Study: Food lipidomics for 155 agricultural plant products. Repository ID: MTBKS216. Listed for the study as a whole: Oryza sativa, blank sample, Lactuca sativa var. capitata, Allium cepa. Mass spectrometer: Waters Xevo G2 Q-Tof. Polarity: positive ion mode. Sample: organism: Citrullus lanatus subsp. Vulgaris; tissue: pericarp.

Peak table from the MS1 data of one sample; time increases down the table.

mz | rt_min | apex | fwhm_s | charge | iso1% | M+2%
671.684 | 9.68 | 3.3e2 | 3 | - | - | -
149.020 | 9.69 | 6.7e2 | 1 | - | - | -
880.825 | 9.69 | 5.0e2 | 2 | - | - | -
856.793 | 9.69 | 3.7e2 | 2 | - | - | -
190.959 | 9.69 | 8.4e2 | 6 | - | - | -
129.103 | 9.69 | 6.3e2 | 7 | - | - | -
285.223 | 9.69 | 4.1e2 | 1 | - | - | -
859.819 | 9.69 | 3.7e2 | 2 | - | - | -
635.582 | 9.69 | 3.4e2 | 4 | - | - | -
395.368 | 9.70 | 6.3e2 | 4 | - | - | -
139.125 | 9.70 | 7.5e2 | 2 | - | - | -
125.106 | 9.70 | 5.2e2 | 4 | - | - | -
199.172 | 9.70 | 4.6e2 | 3 | - | - | -
137.106 | 9.71 | 4.3e2 | 4 | - | - | -
395.360 | 9.71 | 6.8e2 | 2 | - | - | -
1007.900 | 9.71 | 5.2e2 | 2 | - | - | -
872.585 | 9.71 | 3.2e2 | 2 | - | - | -
190.961 | 9.72 | 9.1e2 | 2 | - | - | -
427.378 | 9.72 | 5.8e2 | 8 | - | - | -
818.774 | 9.72 | 8.7e2 | 2 | - | - | -
170.152 | 9.72 | 3.5e2 | 2 | - | - | -
1061.902 | 9.72 | 8.1e2 | 7 | - | - | -
690.683 | 9.72 | 4.7e2 | 5 | - | - | -
1062.900 | 9.73 | 1.1e3 | 3 | 1 | 49 | -
880.836 | 9.73 | 1.1e3 | 7 | - | - | -
177.165 | 9.73 | 6.4e2 | 3 | - | - | -
671.660 | 9.73 | 5.9e2 | 3 | - | - | -
871.582 | 9.73 | 3.5e2 | 3 | - | - | -
155.119 | 9.74 | 4.9e2 | 3 | - | - | -
922.849 | 9.74 | 3.7e2 | 4 | - | - | -
125.111 | 9.75 | 4.0e2 | 2 | - | - | -
1353.221 | 9.76 | 9.1e2 | 6 | 1 | 72 | 17
838.791 | 9.76 | 4.8e2 | 6 | - | - | -
676.686 | 9.77 | 5.8e2 | 4 | - | - | -
271.241 | 9.77 | 4.4e2 | 7 | - | - | -
191.183 | 9.77 | 4.3e2 | 5 | - | - | -
167.032 | 9.77 | 3.8e2 | 9 | - | - | -
338.338 | 9.77 | 3.6e2 | 5 | - | - | -
923.862 | 9.77 | 3.4e2 | 4 | - | - | -
203.179 | 9.78 | 9.9e2 | 7 | - | - | -
999.693 | 9.78 | 5.6e2 | 5 | - | - | -
747.598 | 9.78 | 5.2e2 | 4 | - | - | -
951.867 | 9.78 | 4.9e2 | 4 | - | - | -
677.687 | 9.78 | 4.9e2 | 3 | - | - | -
1376.303 | 9.78 | 4.0e2 | 5 | - | - | -
723.671 | 9.79 | 9.4e2 | 8 | - | - | -
881.836 | 9.79 | 6.3e2 | 10 | - | - | -
906.850 | 9.80 | 1.1e3 | 7 | - | - | -
1350.289 | 9.80 | 8.0e2 | 5 | - | - | -
907.841 | 9.80 | 5.6e2 | 5 | - | - | -
1063.921 | 9.80 | 5.0e2 | 4 | - | - | -
983.875 | 9.80 | 3.5e2 | 5 | - | - | -
171.148 | 9.81 | 7.4e2 | 10 | - | - | -
207.158 | 9.81 | 6.2e2 | 10 | - | - | -
725.690 | 9.81 | 5.9e2 | 9 | - | - | -
922.885 | 9.81 | 5.8e2 | 5 | - | - | -
139.125 | 9.81 | 5.7e2 | 5 | - | - | -
301.227 | 9.81 | 3.7e2 | 9 | - | - | -
1000.718 | 9.81 | 3.2e2 | 5 | - | - | -
950.866 | 9.82 | 8.2e2 | 3 | - | - | -
710.683 | 9.82 | 5.1e2 | 7 | - | - | -
997.692 | 9.82 | 4.1e2 | 8 | - | - | -
338.344 | 9.82 | 4.0e2 | 7 | - | - | -
183.146 | 9.83 | 9.8e2 | 8 | - | - | -
640.698 | 9.84 | 5.2e2 | 5 | - | - | -
949.877 | 9.84 | 5.2e2 | 2 | - | - | -
871.559 | 9.84 | 4.4e2 | 2 | - | - | -
711.674 | 9.84 | 3.8e2 | 3 | - | - | -
427.374 | 9.85 | 6.1e2 | 11 | - | - | -
1336.257 | 9.85 | 4.7e2 | 5 | - | - | -
149.925 | 9.85 | 3.9e2 | 3 | - | - | -
114.095 | 9.85 | 3.2e2 | 4 | - | - | -
688.491 | 9.86 | 5.7e2 | 5 | - | - | -
1291.291 | 9.86 | 5.0e2 | 3 | - | - | -
687.596 | 9.86 | 3.4e2 | 5 | - | - | -
670.650 | 9.86 | 3.2e2 | 5 | - | - | -
139.127 | 9.87 | 3.5e2 | 3 | - | - | -
155.114 | 9.88 | 8.5e2 | 4 | - | - | -
1318.250 | 9.88 | 3.6e2 | 7 | - | - | -
279.160 | 9.88 | 5.4e2 | 11 | - | - | -
738.704 | 9.88 | 3.9e2 | 3 | - | - | -
671.657 | 9.88 | 3.7e2 | 2 | - | - | -
932.846 | 9.88 | 3.2e2 | 6 | - | - | -
622.648 | 9.88 | 8.9e2 | 2 | - | - | -
149.019 | 9.88 | 8.2e2 | 5 | - | - | -
907.861 | 9.88 | 6.1e2 | 2 | - | - | -
872.587 | 9.88 | 5.9e2 | 4 | - | - | -
680.713 | 9.88 | 4.8e2 | 4 | - | - | -
142.121 | 9.88 | 4.7e2 | 12 | - | - | -
197.165 | 9.88 | 4.6e2 | 2 | - | - | -
199.173 | 9.88 | 3.8e2 | 2 | - | - | -
697.673 | 9.88 | 3.5e2 | 2 | - | - | -
129.102 | 9.89 | 4.9e2 | 8 | - | - | -
679.709 | 9.89 | 4.0e2 | 6 | - | - | -
1259.329 | 9.90 | 6.8e2 | 3 | 1 | 101 | -
1261.354 | 9.90 | 3.3e2 | 2 | - | - | -
207.162 | 9.90 | 5.9e2 | 2 | - | - | -
205.195 | 9.90 | 4.0e2 | 2 | - | - | -
893.526 | 9.90 | 3.9e2 | 1 | 1 | 78 | -
219.169 | 9.90 | 3.2e2 | 1 | - | - | -
419.316 | 9.90 | 3.2e2 | 1 | - | - | -
932.865 | 9.91 | 3.4e2 | 3 | - | - | -
170.151 | 9.91 | 8.1e2 | 1 | - | - | -
427.386 | 9.91 | 5.3e2 | 2 | - | - | -
450.356 | 9.91 | 4.0e2 | 2 | - | - | -
301.207 | 9.91 | 3.8e2 | 2 | - | - | -
909.842 | 9.91 | 3.5e2 | 2 | - | - | -
932.836 | 9.92 | 4.3e2 | 2 | - | - | -
149.024 | 9.92 | 9.6e2 | 18 | - | - | -
871.819 | 9.92 | 4.4e2 | 2 | - | - | -
664.693 | 9.92 | 4.2e2 | 2 | - | - | -
810.740 | 9.92 | 3.7e2 | 3 | - | - | -
155.118 | 9.92 | 7.2e2 | 2 | - | - | -
167.035 | 9.92 | 4.5e2 | 5 | - | - | -
922.812 | 9.92 | 4.4e2 | 4 | - | - | -
824.770 | 9.92 | 4.4e2 | 2 | - | - | -
679.697 | 9.92 | 3.2e2 | 3 | - | - | -
207.158 | 9.93 | 7.2e2 | 2 | - | - | -
846.797 | 9.93 | 4.3e2 | 4 | - | - | -
158.154 | 9.93 | 3.6e2 | 3 | - | - | -
142.124 | 9.93 | 3.6e2 | 3 | - | - | -
870.804 | 9.93 | 1.1e3 | 3 | - | - | -
151.122 | 9.93 | 5.9e2 | 3 | - | - | -
301.216 | 9.93 | 5.8e2 | 4 | - | - | -
690.511 | 9.93 | 5.0e2 | 2 | - | - | -
114.093 | 9.93 | 4.4e2 | 6 | - | - | -
756.557 | 9.93 | 3.5e2 | 3 | - | - | -
392.284 | 9.94 | 8.0e2 | 1 | - | - | -
870.794 | 9.94 | 4.0e2 | 3 | - | - | -
621.654 | 9.95 | 7.0e2 | 2 | - | - | -
190.957 | 9.95 | 9.4e2 | 11 | - | - | -
142.122 | 9.95 | 4.0e2 | 6 | - | - | -
895.836 | 9.95 | 3.6e2 | 6 | - | - | -
427.371 | 9.95 | 4.2e2 | 2 | - | - | -
871.578 | 9.95 | 3.7e2 | 3 | - | - | -
279.153 | 9.95 | 3.1e2 | 4 | - | - | -
859.816 | 9.96 | 9.9e2 | 2 | - | - | -
712.478 | 9.96 | 4.2e2 | 3 | - | - | -
1438.411 | 9.97 | 3.7e2 | 3 | - | - | -
639.675 | 9.97 | 5.5e2 | 2 | - | - | -
922.851 | 9.97 | 3.4e2 | 6 | - | - | -
1441.457 | 9.97 | 3.2e2 | 2 | - | - | -
301.213 | 9.98 | 5.3e2 | 3 | - | - | -
190.956 | 9.98 | 1.3e3 | 3 | - | - | -
427.377 | 9.98 | 6.6e2 | 2 | - | - | -
702.704 | 9.98 | 5.4e2 | 2 | - | - | -
301.221 | 9.98 | 4.4e2 | 2 | - | - | -
758.567 | 9.98 | 3.9e2 | 5 | - | - | -
900.810 | 9.99 | 3.9e2 | 2 | - | - | -
899.829 | 9.99 | 4.4e2 | 3 | - | - | -
171.150 | 9.99 | 6.0e2 | 2 | - | - | -
894.843 | 9.99 | 4.7e2 | 4 | - | - | -
688.486 | 9.99 | 4.7e2 | 3 | - | - | -
167.033 | 9.99 | 4.0e2 | 5 | - | - | -
128.108 | 10.00 | 9.9e2 | 10 | - | - | -
129.105 | 10.00 | 5.2e2 | 4 | - | - | -
893.548 | 10.00 | 4.2e2 | 4 | - | - | -
450.349 | 10.00 | 5.3e2 | 2 | - | - | -
114.090 | 10.00 | 4.8e2 | 1 | - | - | -
171.131 | 10.00 | 3.9e2 | 2 | - | - | -
952.836 | 10.01 | 4.7e2 | 3 | - | - | -
690.509 | 10.01 | 3.6e2 | 3 | - | - | -
147.932 | 10.01 | 1.2e3 | 14 | - | - | -
149.020 | 10.01 | 8.6e2 | 2 | - | - | -
933.848 | 10.01 | 5.9e2 | 2 | - | - | -
900.830 | 10.01 | 4.3e2 | 2 | - | - | -
702.697 | 10.02 | 4.5e2 | 2 | - | - | -
860.817 | 10.02 | 3.6e2 | 1 | - | - | -
338.340 | 10.03 | 4.3e2 | 3 | - | - | -
895.849 | 10.03 | 3.8e2 | 2 | - | - | -
427.373 | 10.03 | 6.4e2 | 3 | - | - | -
392.292 | 10.03 | 4.5e2 | 2 | - | - | -
894.845 | 10.03 | 3.9e2 | 4 | - | - | -
251.185 | 10.03 | 3.7e2 | 2 | - | - | -
149.932 | 10.04 | 1.3e3 | 27 | - | - | -
139.123 | 10.04 | 1.0e3 | 2 | - | - | -
951.835 | 10.04 | 3.7e2 | 3 | - | - | -
158.151 | 10.04 | 3.7e2 | 2 | - | - | -
114.093 | 10.04 | 6.3e2 | 3 | - | - | -
912.814 | 10.04 | 6.3e2 | 3 | - | - | -
207.158 | 10.04 | 5.4e2 | 2 | - | - | -
137.108 | 10.04 | 3.6e2 | 4 | - | - | -
872.565 | 10.04 | 3.3e2 | 2 | - | - | -
111.092 | 10.05 | 4.4e2 | 4 | - | - | -
690.511 | 10.05 | 4.2e2 | 1 | - | - | -
209.154 | 10.05 | 3.3e2 | 1 | - | - | -
912.777 | 10.06 | 7.3e2 | 1 | - | - | -
301.219 | 10.06 | 5.9e2 | 4 | - | - | -
171.134 | 10.06 | 4.7e2 | 2 | - | - | -
808.736 | 10.06 | 3.5e2 | 3 | - | - | -
920.851 | 10.06 | 3.2e2 | 2 | - | - | -
279.156 | 10.06 | 6.4e2 | 2 | - | - | -
871.578 | 10.07 | 6.1e2 | 2 | 1 | 67 | -
450.356 | 10.07 | 4.0e2 | 4 | - | - | -
167.032 | 10.07 | 3.9e2 | 2 | - | - | -
545.510 | 10.07 | 4.3e2 | 3 | - | - | -
156.138 | 10.07 | 4.2e2 | 9 | - | - | -
171.145 | 10.08 | 8.9e2 | 2 | - | - | -
952.844 | 10.08 | 5.4e2 | 1 | - | - | -
478.357 | 10.09 | 3.8e2 | 2 | - | - | -
